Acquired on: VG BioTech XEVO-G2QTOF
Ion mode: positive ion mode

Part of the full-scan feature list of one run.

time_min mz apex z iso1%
6.11 154.987 1.3e2 - -
6.11 139.112 1.2e2 - -
6.12 441.294 3.6e2 - -
6.12 538.206 1.4e2 - -
6.12 355.096 1.3e2 - -
6.12 449.114 1.1e2 - -
6.12 153.131 1.6e2 - -
6.12 640.212 1.5e2 - -
6.13 574.250 2.0e2 - -
6.13 484.205 1.5e2 - -
6.13 223.992 1.4e2 - -
6.13 188.959 1.2e2 - -
6.13 521.194 3.2e2 - -
6.14 625.199 1.7e2 - -
6.14 511.189 2.4e2 - -
6.14 90.504 2.1e2 - -
6.14 213.148 1.5e2 - -
6.14 89.506 1.4e2 - -
6.14 635.288 1.3e2 - -
6.14 169.119 1.8e2 - -
6.15 609.170 3.0e2 - -
6.15 223.987 1.6e2 - -
6.15 133.100 1.5e2 - -
6.15 525.228 1.2e2 - -
6.15 91.502 1.2e2 - -
6.15 497.232 3.7e2 - -
6.15 163.039 3.6e2 - -
6.15 560.278 2.6e2 - -
6.15 169.977 2.2e2 - -
6.15 532.244 1.9e2 - -
6.15 182.982 1.6e2 - -
6.15 191.164 1.4e2 - -
6.16 616.302 2.9e2 - -
6.16 553.194 2.0e2 - -
6.16 449.122 1.4e2 - -
6.18 689.256 3.3e2 - -
6.18 453.262 3.2e2 - -
6.18 147.929 1.4e2 - -
6.18 407.288 1.3e2 - -
6.19 423.285 3.4e2 - -
6.19 635.306 2.4e2 - -
6.19 513.219 1.1e2 - -
6.19 512.192 4.3e2 - -
6.19 574.262 2.2e2 - -
6.19 163.045 1.6e2 - -
6.20 567.177 2.1e2 - -
6.20 546.270 1.8e2 - -
6.20 169.972 1.7e2 - -
6.20 690.263 1.5e2 - -
6.20 227.179 1.3e2 - -
6.20 481.182 3.8e2 - -
6.20 244.193 1.6e2 - -
6.20 465.234 1.4e2 - -
6.20 156.989 1.4e2 - -
6.20 468.244 1.3e2 - -
6.20 688.261 4.9e2 - -
6.20 651.312 3.0e2 - -
6.20 671.357 1.5e2 - -
6.21 690.221 4.8e2 - -
6.21 546.229 4.6e2 - -
6.21 559.226 3.8e2 - -
6.21 130.966 3.0e2 - -
6.21 497.224 2.8e2 - -
6.21 139.989 1.8e2 - -
6.21 609.189 1.5e2 - -
6.21 567.151 1.4e2 - -
6.21 465.221 1.4e2 - -
6.21 113.016 1.4e2 - -
6.21 1254.365 1.2e2 - -
6.22 639.196 3.9e2 - -
6.22 634.332 1.4e2 - -
6.22 650.301 3.9e2 1 31
6.22 624.199 1.4e2 - -
6.23 377.103 2.3e2 - -
6.23 164.038 1.8e2 - -
6.23 574.276 1.4e2 - -
6.23 718.265 1.2e2 - -
6.23 171.141 1.2e2 - -
6.23 713.192 4.0e2 - -
6.23 523.190 2.5e2 - -
6.23 407.599 1.4e2 - -
6.23 149.929 1.2e2 - -
6.23 720.304 1.2e2 - -
6.24 727.137 1.7e2 - -
6.24 355.101 1.4e2 - -
6.24 677.246 4.3e2 - -
6.24 650.309 3.6e2 - -
6.24 1348.422 3.2e2 - -
6.24 1349.451 2.9e2 - -
6.24 385.089 2.6e2 - -
6.24 713.172 2.4e2 - -
6.24 714.168 2.1e2 - -
6.24 407.109 1.7e2 - -
6.25 692.261 4.5e2 - -
6.25 493.184 1.7e2 - -
6.26 1348.468 3.2e2 - -
6.26 678.231 2.4e2 - -
6.26 714.188 2.3e2 - -
6.26 377.109 1.7e2 - -
6.26 369.115 1.6e2 - -
6.26 646.298 1.6e2 - -
6.26 387.090 1.5e2 - -
6.26 523.201 1.4e2 - -
6.26 386.090 4.0e2 2 27
6.26 646.264 2.7e2 - -
6.26 184.983 1.8e2 - -
6.26 595.186 1.8e2 - -
6.27 719.299 3.0e2 - -
6.27 481.227 1.8e2 - -
6.27 186.956 1.6e2 - -
6.27 164.043 1.3e2 - -
6.28 616.291 2.3e2 - -
6.28 158.004 1.9e2 - -
6.28 594.250 1.8e2 - -
6.28 483.215 1.4e2 - -
6.28 199.991 1.3e2 - -
6.29 708.387 3.8e2 - -
6.29 648.220 2.4e2 - -
6.29 295.227 1.7e2 - -
6.29 186.981 1.1e2 - -
6.29 102.034 1.1e2 - -
6.30 572.238 2.0e2 - -
6.30 171.992 1.8e2 - -
6.31 423.290 3.2e2 - -
6.31 184.987 2.0e2 - -
6.31 526.214 2.0e2 - -
6.31 1070.429 1.9e2 - -
6.34 570.237 3.5e2 - -
6.34 545.208 2.9e2 - -
6.34 163.041 2.4e2 - -
6.34 1091.325 1.5e2 - -
6.34 1070.401 1.4e2 - -
6.35 944.497 2.0e2 - -
6.35 128.949 1.8e2 - -
6.35 89.505 1.6e2 - -
6.35 147.930 1.6e2 - -
6.35 614.279 1.4e2 - -
6.35 567.156 1.3e2 - -
6.36 91.503 1.6e2 - -
6.36 549.163 1.3e2 - -
6.36 127.040 1.2e2 - -
6.36 248.239 4.8e2 - -
6.36 572.256 3.7e2 - -
6.36 527.191 1.8e2 - -
6.36 609.153 1.3e2 - -
6.37 511.175 1.7e2 - -
6.37 943.504 1.6e2 - -
6.37 413.306 2.0e2 - -
6.37 602.281 1.4e2 - -
6.37 99.081 1.2e2 - -
6.37 549.186 1.1e2 - -
6.38 609.171 2.0e2 - -
6.38 538.200 1.8e2 - -
6.38 530.223 1.5e2 - -
6.38 130.966 2.6e2 - -
6.38 660.418 1.5e2 - -
6.38 544.290 4.7e2 - -
6.38 479.211 2.2e2 - -
6.38 499.242 2.0e2 - -
6.38 253.185 1.3e2 - -
6.38 482.230 1.3e2 - -
6.38 617.304 1.2e2 - -
6.39 537.181 3.2e2 - -
6.39 169.975 2.0e2 - -
6.39 293.212 1.3e2 - -
6.39 135.118 1.2e2 - -
6.39 499.232 3.4e2 - -
6.39 634.291 2.6e2 - -
6.39 169.979 1.9e2 - -
6.39 708.222 1.7e2 - -
6.39 171.139 1.5e2 - -
6.39 135.115 1.3e2 - -
6.39 351.191 1.3e2 - -
6.40 163.038 4.3e2 - -
6.40 139.989 2.3e2 - -
6.40 652.270 3.4e2 - -
6.40 449.109 2.4e2 - -
6.40 453.270 2.1e2 - -
6.40 635.322 1.7e2 - -
6.40 459.318 1.6e2 - -
6.40 209.153 1.5e2 - -
6.40 517.258 1.5e2 - -
6.41 110.020 3.9e2 - -
6.41 565.224 3.4e2 - -
6.41 111.521 3.2e2 - -
6.41 565.196 2.5e2 - -
6.42 139.986 2.0e2 - -
6.42 184.986 2.0e2 - -
6.43 717.344 3.4e2 - -
6.43 297.630 2.7e2 - -
6.43 125.059 2.4e2 - -
6.43 386.087 2.0e2 - -
6.43 515.228 1.5e2 - -
6.44 511.204 4.3e2 - -
6.44 276.626 4.0e2 2 32
6.44 634.314 2.9e2 - -
6.44 307.169 4.7e2 - -
6.44 655.290 2.8e2 - -
6.44 164.039 1.7e2 - -
6.44 268.113 1.4e2 - -
6.44 712.191 1.2e2 - -
6.45 565.206 2.4e2 - -
6.46 690.328 2.3e2 - -
6.46 149.133 1.3e2 - -
6.46 443.315 2.2e2 - -
6.46 648.212 1.5e2 - -
6.47 553.244 2.5e2 - -
6.47 589.216 2.5e2 - -
6.47 171.135 2.2e2 - -
6.47 691.383 2.1e2 - -
6.47 711.257 1.8e2 - -
6.47 188.957 1.6e2 - -
6.49 529.195 4.6e2 1 30
6.49 691.365 2.8e2 - -
6.49 559.216 1.6e2 - -
6.49 128.947 1.2e2 - -
6.49 209.156 1.2e2 - -
6.50 407.298 2.4e2 - -
6.50 924.448 1.7e2 - -
6.50 407.291 2.1e2 - -
6.50 426.312 1.6e2 - -
6.51 90.505 2.4e2 - -
6.51 223.987 1.6e2 - -
6.51 102.034 1.4e2 - -
6.51 709.370 1.4e2 - -
6.51 186.955 2.2e2 - -
6.51 190.958 1.5e2 - -
6.52 838.455 1.5e2 - -
6.52 109.103 1.4e2 - -
6.52 131.532 1.2e2 - -
6.52 525.266 2.6e2 - -
6.52 169.978 2.1e2 - -
6.52 171.146 2.1e2 - -
6.52 594.254 1.2e2 - -
6.52 171.996 1.7e2 - -
6.52 609.163 1.2e2 - -
6.53 153.128 4.3e2 - -
6.53 565.221 2.3e2 - -
6.53 182.985 1.6e2 - -
6.53 112.517 1.5e2 - -
6.53 141.984 1.4e2 - -
6.53 130.050 1.3e2 - -
6.53 663.426 1.2e2 - -
6.53 158.002 2.1e2 - -
6.53 449.115 1.6e2 - -
6.54 223.170 1.6e2 - -
6.54 158.006 1.2e2 - -
6.54 355.107 1.3e2 - -
6.55 128.949 2.7e2 - -
6.55 623.191 2.1e2 - -
6.55 277.217 3.1e2 - -
6.55 525.277 2.7e2 - -
6.55 171.992 1.7e2 - -
6.55 186.981 1.7e2 - -
6.55 443.317 1.5e2 - -
6.56 111.522 1.6e2 - -
6.56 90.504 1.6e2 - -
6.56 139.108 1.5e2 - -
6.56 156.990 1.3e2 - -
6.56 224.170 1.3e2 - -
6.56 618.307 1.3e2 - -
6.56 618.326 1.4e2 - -
6.56 113.017 2.2e2 - -
6.58 295.228 1.6e2 - -
6.58 602.282 1.5e2 - -
6.58 171.137 1.2e2 - -
6.59 512.210 4.5e2 - -
6.59 556.248 2.8e2 - -
6.59 154.990 1.6e2 - -
6.60 475.178 4.7e2 - -
6.60 316.101 3.6e2 - -
6.60 332.086 3.3e2 - -
6.60 431.186 3.1e2 - -
6.60 326.083 2.4e2 - -
6.60 324.084 1.8e2 - -
6.60 557.259 1.7e2 - -
6.62 1039.380 3.7e2 - -
6.62 304.575 3.1e2 - -
6.62 551.160 3.1e2 - -
6.62 530.238 2.5e2 - -
6.65 502.277 1.8e2 - -
6.65 648.192 1.5e2 - -
6.65 651.308 1.4e2 - -
6.65 225.151 1.4e2 - -
6.67 333.082 4.9e2 - -
6.67 449.106 1.6e2 - -
6.68 192.137 4.3e2 - -
6.68 195.992 1.2e2 - -
6.68 158.004 1.2e2 - -
6.69 837.436 1.8e2 - -
6.69 156.989 1.6e2 - -
6.69 171.151 1.5e2 - -
6.69 652.308 1.2e2 - -
6.69 186.955 1.8e2 - -
6.70 651.293 1.8e2 - -
6.70 293.215 1.7e2 - -
6.70 182.985 1.7e2 - -
6.70 651.318 1.6e2 - -
6.70 153.125 1.4e2 - -
6.71 184.982 2.5e2 - -
6.71 112.518 1.6e2 - -
6.72 650.313 3.3e2 - -
6.72 648.216 2.3e2 - -
6.72 149.931 1.7e2 - -
6.73 223.989 1.4e2 - -
6.73 513.218 1.2e2 - -
6.74 169.975 2.0e2 - -
6.74 540.238 1.7e2 - -
6.74 197.153 1.3e2 - -
6.74 523.226 2.0e2 - -
6.74 141.983 1.2e2 - -
6.74 91.502 1.1e2 - -
6.75 493.173 2.9e2 - -
6.75 541.240 2.3e2 - -
6.75 111.518 2.1e2 - -
6.75 158.000 2.0e2 - -
6.75 171.135 1.6e2 - -
6.75 128.953 1.4e2 - -
6.75 127.041 1.2e2 - -
6.75 528.191 3.3e2 - -
6.75 586.288 2.3e2 - -
6.75 111.524 1.6e2 - -
6.75 147.933 1.5e2 - -
6.75 540.211 1.3e2 - -
6.75 540.231 2.1e2 - -
6.75 563.201 1.6e2 - -
6.76 542.232 2.8e2 - -
6.76 147.927 1.7e2 - -
6.76 153.128 1.7e2 - -
6.76 113.016 1.5e2 - -
6.77 503.211 1.4e2 - -
6.77 510.173 1.1e2 - -
6.77 527.207 2.8e2 - -
6.78 112.519 1.7e2 - -
6.81 223.989 1.5e2 - -
6.81 149.934 1.8e2 - -
6.81 190.960 1.6e2 - -
6.81 295.223 1.3e2 - -
6.82 188.959 1.4e2 - -
6.82 148.061 1.2e2 - -
6.82 565.207 1.6e2 - -
6.82 147.116 1.2e2 - -
6.82 199.167 1.7e2 - -
6.82 608.154 1.4e2 - -
6.82 922.428 1.3e2 - -
6.82 541.230 1.3e2 - -
6.83 130.966 2.2e2 - -
6.83 128.950 1.6e2 - -
6.83 211.173 1.4e2 - -
6.83 183.138 1.2e2 - -
6.83 91.503 1.3e2 - -
6.83 495.188 1.2e2 - -
6.83 110.018 3.8e2 - -
6.83 586.243 1.9e2 - -
6.83 130.007 1.8e2 - -
6.83 614.256 1.3e2 - -
6.84 149.930 1.5e2 - -
6.84 356.274 1.3e2 - -
6.84 509.172 4.5e2 - -
6.84 527.190 2.6e2 - -
6.84 139.988 2.1e2 - -
6.84 199.172 1.6e2 - -
6.84 158.007 1.5e2 - -
6.84 587.224 1.3e2 - -
6.85 519.193 2.2e2 - -
6.85 186.954 2.0e2 - -
6.85 586.226 2.0e2 - -
6.85 102.032 1.7e2 - -
6.85 149.130 1.2e2 - -
6.86 607.156 2.6e2 - -
6.86 223.987 1.3e2 - -
6.86 609.155 2.5e2 - -
6.86 182.984 1.4e2 - -
6.87 195.992 1.2e2 - -
6.87 153.127 3.6e2 - -
6.87 211.171 2.0e2 - -
6.87 449.105 1.6e2 - -
6.87 131.535 1.5e2 - -
6.87 149.930 1.4e2 - -
6.87 147.930 1.4e2 - -
6.87 295.223 1.6e2 - -
6.87 453.347 1.1e2 - -
6.88 197.151 1.5e2 - -
6.88 188.954 1.4e2 - -
6.88 193.159 2.1e2 - -
6.88 154.992 1.7e2 - -
6.88 532.324 1.3e2 - -
6.88 198.176 1.2e2 - -
6.90 169.976 3.0e2 - -
6.90 199.133 1.6e2 - -
6.90 405.277 1.4e2 - -
6.90 158.001 1.3e2 - -
6.90 165.130 1.2e2 - -
6.90 185.152 1.2e2 - -
6.90 671.337 2.5e2 - -
6.90 111.522 2.4e2 - -
6.90 689.367 2.0e2 - -
6.90 186.955 1.8e2 - -
6.90 113.016 1.6e2 - -
6.90 171.152 1.6e2 - -
